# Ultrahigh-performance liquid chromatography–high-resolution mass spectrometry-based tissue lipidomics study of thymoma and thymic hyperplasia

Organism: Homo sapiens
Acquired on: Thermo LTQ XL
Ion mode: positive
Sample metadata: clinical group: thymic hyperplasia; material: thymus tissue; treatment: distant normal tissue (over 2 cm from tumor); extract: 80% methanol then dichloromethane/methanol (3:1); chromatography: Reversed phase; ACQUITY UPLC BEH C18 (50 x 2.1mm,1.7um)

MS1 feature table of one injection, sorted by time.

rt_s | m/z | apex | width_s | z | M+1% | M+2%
994 | 811.674 | 4.5e3 | 7 | 1 | 63 | -
994 | 173.201 | 3.7e3 | 13 | - | - | -
995 | 102.533 | 1.3e4 | 5 | - | - | -
995 | 196.808 | 9.1e3 | 11 | - | - | -
995 | 105.648 | 8.5e3 | 4 | - | - | -
995 | 171.185 | 5.6e3 | 27 | - | - | -
995 | 927.736 | 5.3e3 | 7 | 1 | 61 | -
996 | 796.737 | 6.5e4 | 7 | 1 | 47 | -
996 | 144.065 | 3.9e3 | 9 | - | - | -
998 | 1143.365 | 2.5e4 | 6 | 1 | 85 | 49
998 | 1142.363 | 1.9e4 | 6 | - | - | -
998 | 824.758 | 1.6e4 | 14 | - | - | -
998 | 1170.394 | 6.5e3 | 5 | 1 | 99 | 98
999 | 850.775 | 2.7e4 | 14 | - | - | -
999 | 137.045 | 4.3e3 | 15 | - | - | -
1000 | 851.708 | 1.4e4 | 8 | 1 | 56 | -
1000 | 849.755 | 1.6e4 | 10 | - | - | -
1000 | 825.692 | 5.2e3 | 6 | - | - | -
1001 | 198.695 | 1.2e4 | 8 | - | - | -
1001 | 899.038 | 9.2e3 | 5 | - | - | -
1001 | 899.081 | 8.8e3 | 4 | - | - | -
1001 | 898.508 | 7.6e3 | 4 | 2 | 169 | -
1001 | 131.117 | 3.9e3 | 9 | - | - | -
1002 | 873.734 | 4.6e4 | 5 | 1 | 39 | -
1002 | 954.845 | 4.1e4 | 9 | 1 | 75 | 28
1002 | 878.726 | 3.5e4 | 9 | - | - | -
1002 | 196.812 | 2.9e4 | 6 | - | - | -
1002 | 899.849 | 2.9e4 | 7 | 1 | 64 | 55
1002 | 224.699 | 2.8e4 | 6 | 2 | 36 | -
1002 | 283.741 | 2.5e4 | 8 | - | - | -
1002 | 224.950 | 1.4e4 | 6 | 2 | 31 | -
1002 | 198.704 | 1.4e4 | 6 | - | - | -
1002 | 899.898 | 1.4e4 | 6 | - | - | -
1002 | 218.446 | 1.2e4 | 6 | - | - | -
1002 | 198.701 | 1.1e4 | 12 | - | - | -
1002 | 794.795 | 1.0e4 | 14 | - | - | -
1002 | 899.106 | 9.1e3 | 5 | - | - | -
1002 | 618.005 | 8.3e3 | 5 | - | - | -
1002 | 982.877 | 8.2e3 | 10 | 1 | 74 | -
1002 | 899.968 | 8.1e3 | 5 | - | - | -
